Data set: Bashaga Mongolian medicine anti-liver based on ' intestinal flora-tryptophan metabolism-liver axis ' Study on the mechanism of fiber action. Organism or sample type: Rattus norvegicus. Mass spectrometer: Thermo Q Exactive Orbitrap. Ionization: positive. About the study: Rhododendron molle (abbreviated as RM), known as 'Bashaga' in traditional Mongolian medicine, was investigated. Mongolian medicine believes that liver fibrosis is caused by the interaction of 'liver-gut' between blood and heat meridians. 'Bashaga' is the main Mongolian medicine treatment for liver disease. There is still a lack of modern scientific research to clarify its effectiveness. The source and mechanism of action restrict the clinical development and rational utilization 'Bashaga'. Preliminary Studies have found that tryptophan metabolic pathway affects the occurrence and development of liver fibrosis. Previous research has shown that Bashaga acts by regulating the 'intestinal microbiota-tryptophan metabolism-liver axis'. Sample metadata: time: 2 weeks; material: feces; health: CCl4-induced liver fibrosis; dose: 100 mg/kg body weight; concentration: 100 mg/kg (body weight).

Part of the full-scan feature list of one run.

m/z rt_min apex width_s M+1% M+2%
234.9899 1.54 2.0e6 11 - -
451.0299 1.54 1.8e6 8 - -
164.0918 1.54 1.5e6 11 - -
206.1023 1.54 1.5e6 15 - -
381.0792 1.54 1.2e6 8 - -
239.1389 1.54 1.1e6 8 - -
399.1445 1.54 1.1e6 6 - -
260.1968 1.54 1.0e6 8 - -
198.0850 1.54 1.0e6 8 - -
272.9635 1.54 9.1e5 8 - -
382.0430 1.54 8.8e5 8 - -
275.1600 1.54 8.4e5 13 - -
349.0327 1.54 8.3e5 8 - -
294.0030 1.54 7.8e5 11 - -
198.0972 1.54 7.1e5 11 - -
253.0004 1.54 6.9e5 11 - -
220.9742 1.54 6.8e5 11 - -
262.9848 1.54 6.7e5 19 - -
279.0001 1.54 6.7e5 11 - -
231.1451 1.54 6.2e5 8 - -
198.9689 1.54 5.9e5 19 - -
200.1758 1.54 5.7e5 6 - -
233.9821 1.54 5.3e5 11 - -
138.5119 1.54 4.6e5 8 - -
308.1339 1.54 4.3e5 17 - -
259.1650 1.54 4.2e5 13 - -
192.1231 1.54 3.8e5 25 - -
275.9930 1.54 3.7e5 17 - -
262.0008 1.54 3.7e5 8 - -
252.9560 1.54 3.4e5 8 - -
316.1026 1.54 3.4e5 11 - -
131.0340 1.54 3.2e5 8 - -
215.9717 1.54 3.2e5 8 - -
200.0442 1.54 3.2e5 8 - -
302.1709 1.54 3.0e5 6 - -
188.0667 1.54 2.9e5 13 - -
196.1082 1.54 2.9e5 11 - -
230.0771 1.54 2.6e5 8 - -
229.9877 1.54 2.3e5 13 - -
297.9857 1.54 2.2e5 13 - -
277.1756 1.54 2.2e5 19 - -
334.1605 1.54 2.1e5 25 - -
263.0873 1.54 2.0e5 13 - -
250.0927 1.54 2.0e5 23 - -
271.2630 1.54 1.9e5 24 - -
132.1132 1.57 2.4e6 8 - -
113.0713 1.57 2.1e6 8 - -
145.0496 1.57 8.5e5 19 - -
127.0391 1.57 7.6e5 21 - -
166.0533 1.57 7.3e5 9 - -
134.0812 1.57 7.0e5 15 - -
206.1387 1.57 6.8e5 11 - -
208.1180 1.57 6.7e5 15 - -
298.0965 1.57 6.6e5 11 - -
146.0813 1.57 6.0e5 17 - -
330.1182 1.57 5.9e5 8 - -
208.0304 1.57 5.2e5 8 - -
218.1024 1.57 4.8e5 25 - -
236.1491 1.57 4.7e5 9 - -
199.0251 1.57 4.7e5 8 - -
328.1865 1.57 4.6e5 11 - -
130.0612 1.57 4.2e5 8 - -
245.0768 1.57 3.7e5 13 - -
130.0976 1.57 3.6e5 8 - -
216.9794 1.57 3.5e5 23 - -
177.1003 1.57 3.2e5 15 - -
148.0541 1.57 3.2e5 11 - -
172.9736 1.57 3.0e5 11 - -
230.1021 1.57 2.9e5 11 - -
311.0058 1.57 2.9e5 15 - -
234.0972 1.57 2.7e5 25 - -
282.1185 1.57 2.6e5 13 - -
263.1600 1.57 2.6e5 32 - -
224.6000 1.57 2.5e5 8 - -
205.1184 1.57 2.5e5 30 - -
236.1129 1.57 2.4e5 23 - -
185.9849 1.57 2.4e5 15 - -
158.0926 1.57 2.4e5 11 - -
190.0199 1.57 2.2e5 13 - -
202.9638 1.57 2.2e5 25 - -
364.1711 1.57 2.1e5 17 - -
132.9584 1.61 1.4e6 19 - -
204.9794 1.61 1.1e6 15 - -
176.1281 1.61 7.6e5 6 - -
325.0216 1.61 6.8e5 11 - -
421.0191 1.61 6.6e5 9 - -
158.0813 1.61 5.8e5 11 - -
157.0973 1.61 5.0e5 9 - -
167.9743 1.61 4.8e5 19 - -
219.0350 1.61 4.6e5 11 - -
203.9715 1.61 4.4e5 13 - -
185.0389 1.61 3.8e5 6 - -
270.1006 1.61 3.6e5 9 - -
358.1608 1.61 3.1e5 9 - -
160.9532 1.61 3.1e5 19 - -
352.0323 1.61 2.8e5 9 - -
276.1916 1.61 2.1e5 13 - -
173.9611 1.61 2.1e5 13 - -
141.9539 1.61 1.8e5 15 - -
222.9899 1.65 1.6e6 11 - -
173.0421 1.65 1.5e6 13 - -
178.0198 1.65 1.3e6 11 - -
355.0321 1.65 1.3e6 13 - -
263.9928 1.65 1.2e6 13 - -
240.9559 1.65 1.0e6 13 - -
248.9895 1.65 8.9e5 15 - -
202.1914 1.65 8.8e5 15 - -
144.9584 1.65 8.3e5 17 - -
133.0595 1.65 7.9e5 9 - -
174.0762 1.65 7.2e5 19 - -
291.1373 1.65 6.7e5 11 - -
246.0059 1.65 5.8e5 13 - -
233.1608 1.65 5.0e5 9 - -
133.0496 1.65 4.7e5 11 - -
115.0393 1.65 4.6e5 15 - -
235.0124 1.65 3.9e5 15 - -
243.1451 1.65 3.7e5 21 - -
192.0865 1.65 2.9e5 15 - -
242.9528 1.65 2.8e5 9 - -
128.9635 1.65 2.3e5 11 - -
267.9747 1.65 2.0e5 9 - -
125.0599 1.65 1.8e5 65 - -
186.9689 1.68 2.5e6 15 - -
164.9845 1.68 2.1e6 9 - -
206.9950 1.68 1.7e6 9 - -
365.1053 1.68 1.1e6 11 - -
104.0711 1.68 9.7e5 13 - -
310.1131 1.68 8.4e5 11 - -
292.1025 1.68 6.7e5 11 - -
297.0268 1.68 4.8e5 9 - -
216.1230 1.68 4.4e5 17 - -
254.9806 1.68 4.1e5 11 - -
221.1131 1.68 3.8e5 8 - -
235.0923 1.68 3.5e5 15 - -
234.1336 1.68 3.3e5 19 - -
258.0060 1.68 3.2e5 19 - -
266.1234 1.68 3.1e5 28 - -
262.1031 1.68 3.0e5 15 - -
307.0111 1.68 3.0e5 13 - -
189.0870 1.68 2.9e5 15 - -
190.9639 1.68 2.9e5 15 - -
237.0055 1.68 2.7e5 11 - -
289.0566 1.68 2.7e5 11 - -
258.0972 1.68 2.5e5 13 - -
150.0763 1.68 2.4e5 21 - -
191.0663 1.68 2.3e5 11 - -
277.1392 1.68 2.2e5 23 - -
114.9481 1.68 2.1e5 26 - -
391.0086 1.68 2.0e5 9 - -
116.9646 1.68 2.0e5 26 - -
185.9611 1.68 2.0e5 19 - -
245.9823 1.68 1.9e5 9 - -
222.0972 1.72 2.1e6 11 - -
155.9746 1.72 2.0e6 80 - -
322.0218 1.72 2.0e6 11 - -
144.0656 1.72 1.6e6 15 - -
215.9953 1.72 1.4e6 11 - -
276.0164 1.72 1.4e6 11 - -
154.0839 1.72 1.3e6 13 - -
126.0552 1.72 1.2e6 11 - -
274.0919 1.72 1.1e6 8 - -
443.0484 1.72 1.1e6 13 - -
232.9742 1.72 1.0e6 15 - -
260.0531 1.72 9.0e5 15 - -
277.0005 1.72 8.4e5 17 - -
157.0608 1.72 7.8e5 13 - -
360.1498 1.72 7.2e5 11 - -
194.1023 1.72 6.1e5 11 - -
306.0268 1.72 5.6e5 11 - -
161.0921 1.72 4.3e5 15 - -
168.0867 1.72 4.1e5 11 - -
113.0002 1.72 3.9e5 11 - -
163.0601 1.72 3.6e5 28 - -
184.9534 1.72 3.6e5 13 - -
337.0215 1.72 3.5e5 17 - -
374.1558 1.72 3.3e5 8 - -
249.9771 1.72 3.3e5 11 - -
426.0691 1.72 3.3e5 9 - -
169.0145 1.72 3.1e5 9 - -
304.0111 1.72 3.0e5 11 - -
227.9953 1.72 3.0e5 15 - -
339.0118 1.72 2.6e5 17 - -
294.0268 1.72 2.5e5 13 - -
311.9928 1.72 2.4e5 9 - -
168.0656 1.75 1.5e6 13 - -
244.1655 1.75 5.9e5 23 - -
325.1127 1.75 5.0e5 11 - -
397.0423 1.75 4.9e5 15 - -
172.0716 1.75 4.5e5 13 - -
203.1026 1.75 4.4e5 21 - -
248.1128 1.75 4.2e5 15 - -
197.9848 1.75 3.4e5 17 - -
241.1293 1.75 3.1e5 13 - -
391.1834 1.75 2.9e5 13 - -
125.0712 1.75 2.3e5 28 - -
329.1454 1.75 2.2e5 8 - -
279.0161 1.75 1.9e5 17 - -
113.0237 1.75 1.9e5 44 - -
255.1338 1.79 2.4e6 11 14 -
269.1130 1.79 2.4e6 9 15 -
219.0975 1.79 2.3e6 15 - -
203.1503 1.79 2.2e6 9 - -
140.0706 1.79 2.2e6 13 - -
198.0873 1.79 1.5e6 15 - -
276.1189 1.79 1.5e6 13 - -
114.0665 1.79 1.5e6 11 - -
202.0822 1.79 1.4e6 9 - -
190.1074 1.79 1.4e6 11 - -
246.1084 1.79 1.3e6 11 - -
233.1132 1.79 1.3e6 9 - -
307.1497 1.79 1.1e6 11 - -
205.0819 1.79 9.9e5 13 - -
208.1543 1.79 8.9e5 15 - -
259.1401 1.79 8.6e5 11 - -
219.1701 1.79 8.6e5 11 - -
230.0958 1.79 8.6e5 9 - -
301.1506 1.79 8.2e5 11 - -
320.1450 1.79 8.0e5 11 - -
337.1062 1.79 7.9e5 9 - -
249.1079 1.79 7.3e5 11 - -
229.1295 1.79 7.3e5 11 - -
266.1597 1.79 6.9e5 15 - -
128.0708 1.79 6.4e5 11 - -
184.0606 1.79 6.3e5 15 - -
227.1137 1.79 6.2e5 11 - -
188.0918 1.79 6.2e5 23 - -
171.0764 1.79 5.8e5 13 - -
303.1186 1.79 5.8e5 9 - -
173.0922 1.79 5.6e5 21 - -
253.1293 1.79 5.4e5 9 - -
172.0968 1.79 5.3e5 11 - -
131.1181 1.79 5.2e5 6 - -
101.0602 1.79 5.0e5 15 - -
230.1135 1.79 4.9e5 15 - -
201.0870 1.79 4.7e5 15 - -
239.1387 1.79 4.7e5 13 - -
170.0812 1.79 4.6e5 11 - -
216.0979 1.79 4.5e5 13 - -
247.1651 1.79 4.4e5 17 - -
255.0974 1.79 4.4e5 11 - -
215.1027 1.79 4.2e5 9 - -
187.0713 1.79 4.0e5 17 - -
174.1125 1.79 4.0e5 21 - -
169.0608 1.79 4.0e5 6 - -
232.1178 1.79 4.0e5 13 - -
250.1284 1.79 3.9e5 21 - -
222.0875 1.79 3.8e5 9 - -
185.0921 1.79 3.7e5 13 - -
186.0873 1.79 3.6e5 13 - -
241.1182 1.79 3.6e5 11 - -
280.1390 1.79 3.6e5 23 - -
252.1082 1.79 3.5e5 11 - -
220.1179 1.79 3.4e5 28 - -
218.1136 1.79 3.4e5 23 - -
299.1347 1.79 3.3e5 17 - -
196.0717 1.79 3.3e5 13 - -
233.1495 1.79 3.2e5 6 - -
231.0976 1.79 3.2e5 17 - -
305.1340 1.79 3.2e5 17 - -
366.1391 1.79 3.2e5 8 - -
172.1080 1.79 3.2e5 9 - -
112.0760 1.79 3.1e5 11 - -
400.2076 1.79 3.0e5 6 - -
274.1032 1.79 3.0e5 9 - -
236.0334 1.79 3.0e5 6 - -
243.1339 1.79 2.9e5 13 - -
217.1183 1.79 2.9e5 15 - -
292.1394 1.79 2.9e5 21 - -
143.0815 1.79 2.8e5 15 - -
142.0630 1.79 2.8e5 11 - -
322.1497 1.79 2.7e5 9 - -
276.1553 1.79 2.6e5 32 - -
260.1241 1.79 2.5e5 11 - -
317.1454 1.79 2.5e5 11 - -
247.1288 1.79 2.5e5 28 - -
153.0658 1.79 2.4e5 9 - -
337.1598 1.79 2.4e5 11 - -
284.1239 1.79 2.4e5 6 - -
240.1342 1.79 2.4e5 9 - -
259.1037 1.79 2.3e5 9 - -
232.0925 1.79 2.3e5 15 - -
248.1241 1.79 2.3e5 19 - -
310.1495 1.79 2.2e5 6 - -
100.0762 1.79 2.2e5 17 - -
336.1553 1.79 2.1e5 9 - -
222.1336 1.79 2.1e5 9 - -
306.1546 1.79 2.0e5 15 - -
306.1294 1.79 1.9e5 9 - -
148.1271 1.82 1.6e6 9 - -
154.0498 1.82 1.1e6 15 - -
129.1024 1.82 6.8e5 15 - -
305.0065 1.82 6.4e5 29 - -
204.1230 1.82 5.3e5 11 - -
290.1347 1.82 5.1e5 11 - -
142.0862 1.82 4.0e5 17 - -
171.1128 1.82 3.9e5 11 - -
187.1078 1.82 3.7e5 28 - -
277.0117 1.82 3.7e5 29 - -
303.1660 1.82 3.6e5 13 - -
197.0557 1.82 3.5e5 9 - -
258.1448 1.82 3.3e5 11 - -
272.1715 1.82 2.8e5 9 - -
335.1347 1.82 2.7e5 9 - -
140.0818 1.82 2.7e5 9 - -
242.1022 1.82 2.6e5 9 - -
202.1074 1.82 2.5e5 15 - -
309.0263 1.82 2.3e5 9 - -
288.1440 1.82 2.2e5 15 - -
273.1557 1.82 2.2e5 8 - -
229.1183 1.82 2.1e5 28 - -
216.0868 1.82 2.1e5 13 - -
232.1292 1.82 1.9e5 13 - -
291.1185 1.82 1.9e5 11 - -
267.0161 1.82 1.8e5 13 - -
174.0875 1.82 1.8e5 9 - -
295.0110 1.86 1.7e6 42 - -
308.1271 1.86 3.5e5 15 - -
203.1391 1.86 3.4e5 9 - -
188.1031 1.86 2.8e5 13 - -
200.0917 1.86 2.6e5 11 - -
289.1393 1.86 2.5e5 13 - -
228.0978 1.86 2.2e5 17 - -
200.9845 1.86 2.1e5 25 - -
173.9848 1.89 1.7e6 19 - -
127.9795 1.89 9.3e5 19 - -
104.9638 1.89 5.1e5 17 - -
201.2405 1.93 2.0e5 14 - -
159.0132 1.93 2.0e5 9 - -
144.9975 1.97 2.3e5 17 - -
168.9826 1.97 2.0e5 12 - -
141.9525 2.00 5.3e5 8 - -
145.9899 2.00 4.8e5 17 - -
201.9721 2.00 2.4e5 54 - -
150.9690 2.00 2.3e5 31 - -
114.9717 2.00 1.9e5 52 - -
162.9926 2.00 1.8e5 19 - -
142.9591 2.03 2.1e6 59 17 -
140.9618 2.03 1.6e6 37 17 -
172.9772 2.03 1.5e6 21 - -
276.8966 2.03 1.4e6 10 - -
259.8942 2.03 1.3e6 8 - -
184.9856 2.03 1.2e6 50 - -
282.8833 2.03 1.2e6 10 - -
163.9650 2.03 1.2e6 42 - -
116.9722 2.03 9.3e5 12 - -
305.8993 2.03 8.5e5 10 - -
114.9566 2.03 8.0e5 48 - -
146.9614 2.03 7.6e5 42 - -
140.9959 2.03 7.3e5 40 - -
149.9404 2.03 7.3e5 52 - -
236.8779 2.03 5.9e5 10 - -
186.9810 2.03 5.4e5 23 - -
125.9613 2.03 5.2e5 37 12 -
144.9823 2.03 4.9e5 17 - -
149.9610 2.03 4.8e5 19 - -
262.8776 2.03 4.3e5 10 - -
253.8806 2.03 4.1e5 10 - -
117.9800 2.03 3.8e5 12 - -
129.9791 2.03 3.4e5 79 - -
363.7895 2.03 3.2e5 14 - -
201.9762 2.03 3.1e5 39 - -
142.9912 2.03 3.0e5 25 - -
231.8992 2.03 3.0e5 10 - -
126.9556 2.03 2.8e5 19 - -
329.8992 2.03 2.6e5 12 - -
201.8647 2.03 2.6e5 10 - -
121.9664 2.03 2.5e5 10 - -
381.8000 2.03 2.4e5 6 - -
318.7919 2.03 2.4e5 23 - -
218.8675 2.03 2.4e5 12 - -
295.8706 2.03 2.3e5 40 - -
235.8701 2.03 2.2e5 12 - -
131.9508 2.03 2.1e5 14 - -
112.9562 2.03 2.0e5 23 - -
113.9597 2.03 2.0e5 14 - -
258.8863 2.03 2.0e5 8 - -
157.9739 2.06 2.4e6 52 - -
287.8887 2.06 1.7e6 10 - -
246.8623 2.06 1.5e6 10 - -
176.9594 2.06 9.4e5 48 - -
182.9619 2.06 9.0e5 61 - -
140.9514 2.06 8.6e5 55 - -
160.9696 2.06 8.4e5 52 - -
100.9321 2.06 7.3e5 19 - -
154.9670 2.06 6.7e5 88 - -
158.9489 2.06 6.2e5 54 - -
229.9746 2.06 5.3e5 20 - -
125.9864 2.06 4.5e5 54 - -
183.9691 2.06 2.9e5 14 - -
178.9599 2.06 2.8e5 37 - -
306.8833 2.06 2.8e5 10 - -
274.9009 2.06 2.6e5 8 - -
193.9301 2.06 2.5e5 42 - -
108.9587 2.06 2.5e5 46 - -
242.8917 2.06 2.5e5 35 - -
277.9046 2.06 2.4e5 10 - -
277.8599 2.06 2.3e5 48 - -
160.9643 2.06 2.2e5 42 - -
179.9716 2.06 2.1e5 10 - -
159.9755 2.06 2.1e5 14 - -
